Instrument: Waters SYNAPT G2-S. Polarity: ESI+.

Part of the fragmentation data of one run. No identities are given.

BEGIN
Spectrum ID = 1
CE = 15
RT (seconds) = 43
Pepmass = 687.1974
#mz Height
147.066 0.52
207.033 0.51
208.036 0.21
221.082 0.22
221.092 0.19
223.080 0.26
267.002 0.22
281.049 0.30
282.053 0.25
283.047 0.22
325.984 0.21
326.990 0.22
341.017 0.86
342.020 0.62
343.010 1.00
343.031 0.23
344.019 0.68
345.013 0.21
356.068 0.43
357.063 0.39
357.071 0.25
359.032 0.25
402.983 0.31
429.092 0.29
430.089 0.48
431.085 0.59
432.080 0.39
687.207 0.34
END

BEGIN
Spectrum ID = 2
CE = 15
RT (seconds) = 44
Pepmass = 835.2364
#mz Height
147.066 0.26
207.032 0.33
209.030 0.12
221.086 0.41
222.083 0.23
223.081 0.28
267.000 0.30
269.001 0.12
281.045 0.21
281.051 0.47
282.050 0.27
283.048 0.44
326.969 0.23
328.966 0.16
341.016 0.37
342.024 0.16
343.018 0.29
355.066 1.00
356.065 0.39
356.074 0.37
357.058 0.14
357.068 0.61
358.071 0.27
400.990 0.15
543.346 0.11
736.048 0.13
780.298 0.24
835.240 0.13
END

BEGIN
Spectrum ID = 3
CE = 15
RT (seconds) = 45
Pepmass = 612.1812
#mz Height
112.894 0.20
114.893 0.22
147.067 0.61
221.084 0.45
222.088 0.20
223.076 0.18
225.046 0.21
250.971 0.25
255.235 0.29
266.998 0.99
267.996 0.31
268.995 0.51
269.001 0.38
281.050 0.58
281.056 0.24
282.052 0.28
283.047 0.52
283.059 0.17
355.071 1.00
356.065 0.30
356.072 0.43
357.059 0.15
357.071 0.93
358.066 0.19
400.990 0.20
401.991 0.25
402.992 0.18
415.039 0.24
END

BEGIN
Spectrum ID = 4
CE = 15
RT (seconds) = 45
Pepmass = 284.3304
#mz Height
109.102 0.03
149.111 0.03
153.051 0.07
153.121 0.03
156.099 0.08
171.068 0.04
176.019 0.04
184.102 0.03
184.173 0.03
197.973 0.04
202.078 0.03
206.026 0.04
209.205 0.06
215.086 0.07
228.152 0.03
241.230 0.03
244.108 0.03
250.961 0.04
251.974 0.11
253.966 0.03
254.155 0.05
254.249 0.07
263.753 0.03
267.002 0.05
268.331 0.03
269.228 0.03
271.100 0.06
284.332 1.00
END

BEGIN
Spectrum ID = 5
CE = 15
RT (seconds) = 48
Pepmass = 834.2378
#mz Height
147.065 0.12
148.067 0.08
207.031 0.11
208.033 0.09
221.085 0.41
222.085 0.17
267.000 0.31
267.995 0.07
268.003 0.13
268.998 0.12
281.045 0.18
281.053 0.51
282.046 0.11
282.055 0.10
283.045 0.11
283.053 0.21
341.015 0.17
341.022 0.14
342.023 0.13
343.017 0.11
355.068 1.00
356.070 0.52
357.068 0.44
358.073 0.07
400.983 0.07
430.088 0.09
431.093 0.08
834.243 0.19
END

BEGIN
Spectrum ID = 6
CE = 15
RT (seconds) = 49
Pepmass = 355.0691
#mz Height
172.111 0.08
176.876 0.10
179.967 0.10
182.098 0.09
184.110 0.07
195.113 0.06
222.186 0.08
222.939 0.30
229.130 0.10
240.068 0.06
250.967 0.36
252.964 0.14
256.952 0.07
266.999 1.00
267.303 0.06
268.130 0.07
268.997 0.26
298.192 0.08
310.068 0.08
324.979 0.13
324.985 0.08
324.995 0.08
326.965 0.07
339.190 0.16
340.189 0.13
341.198 0.08
350.345 0.07
355.064 0.12
END

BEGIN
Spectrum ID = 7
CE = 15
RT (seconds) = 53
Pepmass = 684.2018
#mz Height
147.067 0.16
149.046 0.06
207.031 0.38
208.030 0.05
208.037 0.05
221.085 0.42
222.086 0.06
225.046 0.06
266.995 0.14
267.002 0.15
268.001 0.07
268.998 0.06
281.050 0.27
282.048 0.09
324.986 0.17
325.987 0.05
341.018 1.00
342.017 0.33
343.014 0.12
355.068 0.38
356.069 0.16
357.066 0.08
400.989 0.09
429.088 0.51
430.085 0.17
430.096 0.07
431.085 0.10
684.198 0.07
END

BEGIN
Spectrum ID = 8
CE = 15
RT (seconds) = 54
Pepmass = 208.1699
#mz Height
118.067 0.03
120.082 0.03
124.113 0.03
134.059 0.03
135.069 0.03
148.077 0.08
149.080 0.03
151.101 0.06
160.077 0.03
161.106 0.03
162.093 0.27
163.061 0.02
163.099 0.05
165.114 0.03
165.119 0.04
176.108 0.22
177.114 0.18
178.122 0.39
179.123 0.02
190.179 0.02
191.003 0.04
192.139 0.76
193.125 0.02
193.147 0.55
193.171 0.03
194.176 0.03
195.145 0.02
208.170 1.00
END

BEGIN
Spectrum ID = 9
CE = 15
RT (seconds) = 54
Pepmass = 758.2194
#mz Height
147.066 0.20
148.068 0.04
149.045 0.03
207.032 0.15
221.085 0.33
222.085 0.06
266.998 0.11
281.051 1.00
282.050 0.23
283.050 0.13
324.987 0.05
326.963 0.13
328.964 0.04
341.017 0.37
342.018 0.14
343.014 0.05
355.070 0.19
356.069 0.04
415.031 0.06
415.042 0.08
417.034 0.03
429.085 0.07
430.084 0.03
431.084 0.05
503.107 0.10
504.106 0.08
505.103 0.05
758.215 0.08
END

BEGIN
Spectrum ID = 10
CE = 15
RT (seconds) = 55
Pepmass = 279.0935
#mz Height
128.063 0.07
133.020 0.06
152.063 0.03
154.081 0.07
171.036 0.13
173.050 0.05
183.035 0.04
201.046 1.00
202.047 0.06
202.052 0.05
219.057 0.03
220.169 0.02
226.145 0.02
248.987 0.09
265.023 0.02
279.093 0.51
END

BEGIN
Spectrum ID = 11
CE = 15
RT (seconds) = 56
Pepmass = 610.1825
#mz Height
100.026 0.09
147.067 0.20
148.000 0.07
213.949 0.08
221.084 0.49
223.085 0.08
224.797 0.20
228.072 0.11
250.970 0.07
265.018 0.12
266.999 1.00
267.998 0.12
268.005 0.08
271.014 0.07
281.051 0.48
282.056 0.15
283.050 0.12
311.025 0.07
319.841 0.07
326.968 0.21
355.068 0.79
356.071 0.44
357.066 0.21
369.989 0.14
400.984 0.17
415.035 0.10
432.525 0.12
465.743 0.11
END

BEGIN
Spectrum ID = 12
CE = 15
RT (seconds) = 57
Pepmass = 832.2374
#mz Height
147.067 0.23
207.032 0.17
208.033 0.06
221.085 0.47
222.086 0.05
266.999 0.38
267.998 0.06
268.998 0.05
281.048 0.50
281.055 0.39
282.053 0.12
283.050 0.09
326.959 0.04
326.967 0.05
341.018 0.20
342.013 0.08
343.013 0.06
355.069 1.00
356.070 0.39
357.068 0.17
400.976 0.05
400.987 0.08
415.032 0.19
416.033 0.04
417.038 0.04
429.093 0.10
503.111 0.05
832.233 0.12
END

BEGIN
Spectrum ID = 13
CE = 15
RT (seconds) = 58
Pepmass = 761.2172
#mz Height
147.066 0.45
148.064 0.12
149.047 0.11
150.045 0.12
207.032 0.24
208.033 0.11
209.031 0.25
221.085 0.37
222.086 0.12
223.080 0.14
225.978 0.24
281.048 1.00
282.046 0.26
282.053 0.49
283.047 0.84
327.969 0.19
341.016 0.52
342.016 0.30
343.005 0.14
343.016 0.63
344.010 0.16
355.069 0.23
356.068 0.33
357.064 0.15
417.036 0.24
418.042 0.13
431.093 0.14
505.103 0.20
END

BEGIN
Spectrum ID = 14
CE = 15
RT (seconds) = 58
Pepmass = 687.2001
#mz Height
147.067 0.28
149.061 0.14
195.925 0.21
207.032 0.69
220.161 0.19
221.086 0.50
222.082 0.24
222.090 0.18
223.083 0.22
266.998 0.35
267.997 0.33
268.999 0.32
281.053 0.27
324.986 0.14
341.010 0.20
341.018 0.95
342.020 0.56
343.017 1.00
344.014 0.32
344.024 0.19
355.074 0.14
357.067 0.52
401.980 0.20
402.984 0.16
429.091 0.21
431.089 0.42
432.088 0.36
687.199 0.28
END

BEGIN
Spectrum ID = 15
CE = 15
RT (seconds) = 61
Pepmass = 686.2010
#mz Height
147.065 0.25
177.026 0.12
207.033 0.63
208.030 0.16
209.030 0.24
221.085 0.52
223.078 0.12
225.040 0.17
267.002 0.28
268.002 0.12
268.991 0.15
281.046 0.16
281.055 0.17
285.713 0.12
324.990 0.14
326.985 0.14
341.019 1.00
342.019 0.52
343.011 0.37
343.020 0.36
355.068 0.18
357.063 0.14
400.983 0.13
429.086 0.33
430.085 0.30
431.087 0.20
432.086 0.13
686.195 0.17
END

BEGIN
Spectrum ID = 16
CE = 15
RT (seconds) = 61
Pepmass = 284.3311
#mz Height
104.062 0.03
108.080 0.03
109.103 0.04
117.086 0.19
127.010 0.02
133.017 0.04
142.964 0.02
158.104 0.02
160.111 0.03
168.053 0.03
180.169 0.03
182.195 0.02
184.089 0.03
192.986 0.02
202.998 0.03
203.939 0.03
222.939 0.02
226.113 0.02
228.112 0.04
240.233 0.05
244.170 0.03
245.725 0.05
246.155 0.03
253.993 0.05
258.137 0.02
265.268 0.02
271.959 0.02
284.331 1.00
END

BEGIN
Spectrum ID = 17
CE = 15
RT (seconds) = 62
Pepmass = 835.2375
#mz Height
100.917 0.10
138.106 1.00
147.067 0.14
149.063 0.11
209.031 0.06
221.087 0.24
222.085 0.14
223.086 0.17
266.996 0.17
268.001 0.07
268.997 0.13
281.050 0.44
282.051 0.27
283.050 0.10
304.693 0.06
327.966 0.10
341.025 0.08
343.023 0.12
355.073 0.52
356.070 0.52
357.071 0.31
358.066 0.24
416.031 0.06
429.085 0.10
537.478 0.06
568.841 0.06
808.571 0.08
835.247 0.15
END

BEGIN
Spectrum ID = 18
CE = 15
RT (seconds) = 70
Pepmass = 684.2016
#mz Height
147.067 0.20
149.045 0.11
207.026 0.05
207.033 0.30
208.032 0.06
221.080 0.09
221.086 0.20
222.086 0.11
266.997 0.23
268.998 0.06
281.052 0.19
282.050 0.06
324.983 0.06
341.017 1.00
342.019 0.29
343.011 0.09
343.019 0.09
355.067 0.20
355.076 0.10
356.065 0.06
356.074 0.11
357.068 0.09
359.027 0.04
400.986 0.09
429.087 0.50
430.089 0.21
431.088 0.15
684.202 0.21
END

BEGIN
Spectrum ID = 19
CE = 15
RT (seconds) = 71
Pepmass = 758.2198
#mz Height
147.062 0.08
147.067 0.29
149.044 0.07
207.034 0.22
221.084 0.39
222.085 0.07
265.021 0.05
266.999 0.14
281.050 1.00
282.047 0.07
282.056 0.06
283.045 0.07
283.055 0.07
299.060 0.10
324.985 0.10
326.965 0.18
341.016 0.53
342.015 0.06
342.025 0.07
343.016 0.13
355.070 0.21
415.036 0.13
429.086 0.16
430.089 0.05
431.080 0.05
503.107 0.09
504.107 0.07
758.217 0.13
END

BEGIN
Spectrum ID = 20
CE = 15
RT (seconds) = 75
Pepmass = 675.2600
#mz Height
127.050 0.05
165.049 0.03
170.056 0.01
210.087 0.16
211.091 0.01
304.162 0.01
304.170 0.01
357.211 0.01
513.245 0.07
514.238 0.01
514.251 0.01
581.240 0.02
581.249 0.01
637.299 0.02
637.314 0.01
675.259 1.00
END

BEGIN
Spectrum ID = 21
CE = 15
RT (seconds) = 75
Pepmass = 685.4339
#mz Height
147.066 0.07
149.065 0.02
207.031 0.12
208.032 0.03
221.084 0.10
222.087 0.02
223.083 0.02
243.195 0.04
266.994 0.03
267.001 0.04
268.002 0.02
268.996 0.02
281.049 0.06
282.049 0.03
324.986 0.02
327.978 0.02
341.017 0.25
342.018 0.15
343.014 0.08
355.068 0.08
355.075 0.03
356.070 0.04
357.071 0.02
400.983 0.04
429.090 0.09
430.089 0.10
431.087 0.05
685.434 1.00
END

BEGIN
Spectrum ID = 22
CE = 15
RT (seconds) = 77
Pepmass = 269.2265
#mz Height
105.071 0.61
107.086 0.29
117.071 0.27
119.086 0.75
121.101 0.24
128.063 0.60
129.070 0.68
131.086 0.43
133.102 0.53
141.070 0.68
142.078 0.76
143.086 0.85
144.091 0.24
145.102 0.75
147.117 0.25
155.086 0.46
156.093 0.46
157.102 1.00
159.117 0.45
169.102 0.36
170.109 0.24
171.117 0.68
173.132 0.31
183.117 0.33
185.133 0.47
199.149 0.85
213.164 0.43
269.226 0.64
END

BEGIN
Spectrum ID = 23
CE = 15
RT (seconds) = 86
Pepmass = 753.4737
#mz Height
752.514 0.02
752.530 0.01
753.320 0.01
753.415 0.01
753.474 1.00
753.522 0.01
753.544 0.01
END

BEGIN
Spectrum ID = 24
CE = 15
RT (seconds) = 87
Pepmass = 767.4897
#mz Height
102.092 0.01
133.087 0.01
145.067 0.01
161.098 0.01
176.871 0.01
177.111 0.01
184.170 0.01
202.107 0.01
247.200 0.01
248.151 0.01
291.231 0.01
292.236 0.01
383.264 0.01
385.262 0.01
385.269 0.01
440.536 0.01
442.331 0.01
445.764 0.01
468.354 0.01
490.736 0.01
505.803 0.01
523.473 0.01
554.301 0.01
616.659 0.01
652.353 0.01
712.883 0.01
750.509 0.01
767.489 1.00
END

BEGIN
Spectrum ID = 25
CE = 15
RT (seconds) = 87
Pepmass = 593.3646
#mz Height
119.085 0.04
124.079 0.02
131.069 0.02
133.086 0.05
134.093 0.03
161.117 0.02
177.111 0.05
181.194 0.03
205.038 0.02
220.207 0.02
234.799 0.02
235.205 0.04
265.170 0.02
275.176 0.02
284.915 0.03
289.169 0.02
340.284 0.02
378.689 0.02
408.729 0.02
425.171 0.02
451.286 0.02
457.348 0.04
461.267 0.02
510.146 0.05
552.356 0.02
555.308 0.03
555.321 0.03
593.367 1.00
END

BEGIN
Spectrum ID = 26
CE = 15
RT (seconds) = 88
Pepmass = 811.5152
#mz Height
135.078 0.01
161.097 0.01
184.071 0.01
192.004 0.01
223.153 0.01
247.207 0.02
289.928 0.01
317.014 0.01
459.247 0.01
485.399 0.01
494.866 0.01
510.144 0.01
513.155 0.01
621.683 0.01
668.577 0.01
682.171 0.01
738.179 0.01
747.293 0.01
754.430 0.01
771.273 0.01
775.376 0.01
789.978 0.01
794.516 0.01
800.061 0.01
800.092 0.01
809.541 0.01
809.560 0.01
811.514 1.00
END

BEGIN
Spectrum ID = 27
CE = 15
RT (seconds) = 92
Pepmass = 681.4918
#mz Height
102.068 0.06
124.079 0.05
133.086 0.26
134.088 0.05
147.068 0.16
177.115 0.11
207.033 0.35
221.085 0.34
221.137 0.07
262.257 0.04
266.999 0.40
268.000 0.06
281.050 0.30
324.987 0.09
326.967 0.06
341.018 1.00
342.019 0.20
355.069 0.35
400.985 0.20
429.082 0.16
429.091 0.53
430.086 0.07
439.206 0.07
672.988 0.07
673.472 0.09
673.488 0.10
673.982 0.07
681.490 0.14
END

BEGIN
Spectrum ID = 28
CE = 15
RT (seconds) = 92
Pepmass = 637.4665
#mz Height
107.088 0.05
133.088 0.08
147.118 0.16
255.233 0.07
283.258 0.29
283.270 0.14
284.172 0.05
311.297 0.05
319.922 0.06
325.295 0.06
337.025 0.44
391.744 0.06
393.088 0.14
445.289 0.07
461.259 0.05
469.122 0.13
494.796 0.05
525.163 0.08
525.183 0.39
526.178 0.10
532.550 0.07
549.328 0.05
577.304 0.07
581.239 1.00
582.247 0.29
583.251 0.07
623.373 0.08
637.463 0.06
END

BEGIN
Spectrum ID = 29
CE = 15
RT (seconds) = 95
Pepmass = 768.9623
#mz Height
102.068 0.01
124.080 0.01
133.085 0.04
133.090 0.01
134.091 0.01
177.108 0.01
177.113 0.02
195.001 0.01
253.154 0.01
311.207 0.01
599.495 0.01
600.500 0.01
601.514 0.01
601.526 0.01
626.888 0.01
634.895 0.01
639.502 0.01
678.631 0.01
722.270 0.01
726.450 0.01
732.432 0.01
732.929 0.01
733.443 0.01
753.022 0.01
761.029 0.06
761.522 0.02
762.022 0.01
768.963 1.00
END

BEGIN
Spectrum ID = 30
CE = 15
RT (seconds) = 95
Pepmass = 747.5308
#mz Height
133.086 0.40
177.114 0.38
213.112 0.14
382.725 0.17
405.154 0.17
423.123 0.14
474.826 0.19
518.230 0.46
536.234 0.27
536.241 0.28
571.817 0.19
591.366 0.15
617.378 0.15
629.872 0.20
639.594 0.17
653.749 0.15
689.285 0.15
710.911 0.23
720.544 0.16
730.450 0.15
739.000 0.21
739.017 0.36
740.015 0.19
740.286 0.23
747.527 1.00
END

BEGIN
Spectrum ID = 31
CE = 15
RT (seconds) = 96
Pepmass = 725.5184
#mz Height
133.085 0.45
133.093 0.26
162.110 0.27
184.075 0.34
251.169 0.25
265.168 0.45
342.178 0.26
343.264 0.26
357.923 0.38
389.184 0.35
405.154 0.38
559.476 0.30
593.222 0.25
632.870 0.31
647.289 0.24
670.389 0.30
685.436 1.00
688.398 0.27
689.549 0.25
689.908 0.57
702.008 0.30
708.647 0.24
709.336 0.27
718.009 0.34
725.516 0.47
END

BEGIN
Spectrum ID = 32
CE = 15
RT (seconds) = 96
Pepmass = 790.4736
#mz Height
102.072 0.01
125.001 0.01
133.087 0.02
177.112 0.02
184.073 0.11
185.077 0.01
195.001 0.01
198.976 0.04
604.268 0.01
608.347 0.01
621.478 0.01
621.495 0.01
623.498 0.01
623.511 0.01
724.440 0.01
733.234 0.01
754.444 0.02
754.935 0.01
755.448 0.02
755.937 0.01
755.956 0.01
763.024 0.01
774.477 0.01
783.035 0.01
783.048 0.01
783.555 0.01
790.477 1.00
END

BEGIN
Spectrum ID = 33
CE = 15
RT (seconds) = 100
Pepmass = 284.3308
#mz Height
105.071 0.02
107.087 0.02
119.088 0.02
129.073 0.03
131.084 0.03
133.104 0.02
141.070 0.02
143.084 0.03
147.117 0.03
149.107 0.02
150.088 0.02
157.100 0.03
164.052 0.02
169.100 0.04
173.133 0.04
182.112 0.02
211.153 0.03
213.127 0.02
222.941 0.02
240.228 0.02
242.057 0.03
252.964 0.02
269.150 0.02
269.229 0.02
270.049 0.02
270.111 0.02
270.245 0.02
284.330 1.00
END

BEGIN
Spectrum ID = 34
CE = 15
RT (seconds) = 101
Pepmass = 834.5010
#mz Height
125.000 0.06
184.074 1.00
185.077 0.08
END

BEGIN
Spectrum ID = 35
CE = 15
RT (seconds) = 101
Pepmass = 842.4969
#mz Height
162.956 0.03
184.073 0.02
623.504 0.04
661.459 0.11
662.463 0.04
783.435 0.07
784.438 0.04
785.450 1.00
786.453 0.36
842.508 0.09
END

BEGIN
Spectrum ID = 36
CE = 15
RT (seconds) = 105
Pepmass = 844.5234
#mz Height
162.956 0.02
184.074 0.05
623.501 0.02
661.457 0.08
662.461 0.04
663.467 0.02
784.436 0.02
785.450 0.66
786.453 0.34
787.458 0.18
788.463 0.05
844.523 1.00
END

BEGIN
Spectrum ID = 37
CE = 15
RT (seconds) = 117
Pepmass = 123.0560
#mz Height
105.045 0.02
105.852 0.03
106.029 0.02
123.056 1.00
END

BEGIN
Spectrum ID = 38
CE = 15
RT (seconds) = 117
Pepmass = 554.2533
#mz Height
163.979 0.04
428.224 0.01
429.221 0.01
429.229 0.02
500.205 0.01
500.221 0.06
501.225 0.02
518.229 0.23
519.234 0.06
520.219 0.01
520.233 0.02
535.235 0.01
536.243 0.46
537.245 0.10
538.233 0.02
538.247 0.04
539.248 0.01
554.252 1.00
END

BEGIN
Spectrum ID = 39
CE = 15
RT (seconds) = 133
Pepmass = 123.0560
#mz Height
103.030 0.01
105.044 0.04
106.028 0.01
106.032 0.06
106.045 0.01
123.056 1.00
END

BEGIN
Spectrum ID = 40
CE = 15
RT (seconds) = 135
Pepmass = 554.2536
#mz Height
163.978 0.09
382.221 0.02
429.240 0.02
499.220 0.03
500.222 0.15
501.225 0.02
501.233 0.03
502.211 0.02
518.229 0.64
519.231 0.15
519.244 0.07
520.215 0.02
520.231 0.08
520.241 0.04
521.225 0.02
521.242 0.02
536.242 0.73
537.243 0.16
538.231 0.03
538.245 0.08
539.247 0.03
554.251 1.00
END

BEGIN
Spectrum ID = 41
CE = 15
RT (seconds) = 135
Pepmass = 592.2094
#mz Height
518.224 0.01
554.233 0.01
554.249 0.01
592.210 1.00
END

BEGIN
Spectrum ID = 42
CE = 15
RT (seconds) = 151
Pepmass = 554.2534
#mz Height
163.978 0.10
393.216 0.02
411.229 0.42
412.231 0.08
413.232 0.05
429.239 0.58
430.244 0.17
431.238 0.04
431.248 0.02
482.203 0.02
500.221 0.54
501.224 0.17
502.221 0.10
518.232 0.62
519.233 0.20
520.231 0.13
521.231 0.02
536.243 0.61
537.245 0.16
538.242 0.08
539.243 0.02
554.252 1.00
END

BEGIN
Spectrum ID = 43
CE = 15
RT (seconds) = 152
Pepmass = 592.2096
#mz Height
592.209 1.00
END

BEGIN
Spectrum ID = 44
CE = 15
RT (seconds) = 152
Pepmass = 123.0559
#mz Height
105.046 0.02
123.056 1.00
END

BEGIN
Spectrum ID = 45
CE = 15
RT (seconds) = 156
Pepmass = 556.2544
#mz Height
163.978 0.10
165.976 0.09
395.255 0.03
411.228 0.20
412.225 0.08
412.233 0.28
413.218 0.04
413.232 0.21
414.233 0.05
429.239 0.27
430.243 0.46
431.239 0.48
431.252 0.08
432.239 0.09
501.225 0.39
502.222 0.60
503.223 0.14
504.219 0.04
518.236 0.03
519.235 0.43
520.232 0.70
521.235 0.18
537.243 0.31
538.243 0.54
539.247 0.11
540.247 0.03
542.251 0.04
556.252 1.00
END

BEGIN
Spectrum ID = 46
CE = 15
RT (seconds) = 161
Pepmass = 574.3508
#mz Height
105.070 0.11
117.075 0.17
158.107 0.11
184.073 0.29
185.081 0.14
341.134 0.10
343.157 0.11
364.707 0.13
368.239 0.10
398.971 0.13
399.176 0.29
411.340 0.10
415.170 0.10
417.183 0.21
435.194 0.15
438.323 0.09
453.204 0.17
457.318 0.09
461.385 0.16
499.363 0.13
519.617 0.11
519.682 0.22
523.522 0.10
524.180 0.12
542.187 0.12
543.034 0.18
570.630 0.11
574.353 1.00
END

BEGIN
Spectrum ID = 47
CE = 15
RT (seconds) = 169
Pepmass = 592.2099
#mz Height
554.250 0.01
592.210 1.00
END

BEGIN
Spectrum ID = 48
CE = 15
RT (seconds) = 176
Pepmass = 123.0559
#mz Height
122.523 0.07
123.055 1.00
END

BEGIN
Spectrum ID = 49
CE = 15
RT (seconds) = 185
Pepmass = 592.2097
#mz Height
518.225 0.01
536.237 0.01
554.246 0.02
592.210 1.00
END

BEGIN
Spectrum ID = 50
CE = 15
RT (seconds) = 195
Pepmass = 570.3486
#mz Height
104.108 0.21
105.111 0.04
125.000 0.17
126.005 0.03
166.064 0.06
184.074 1.00
185.077 0.19
186.077 0.04
551.331 0.03
552.329 0.04
552.344 0.03
570.350 0.16
END

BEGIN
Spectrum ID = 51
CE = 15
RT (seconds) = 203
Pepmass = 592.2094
#mz Height
554.244 0.01
592.209 1.00
END
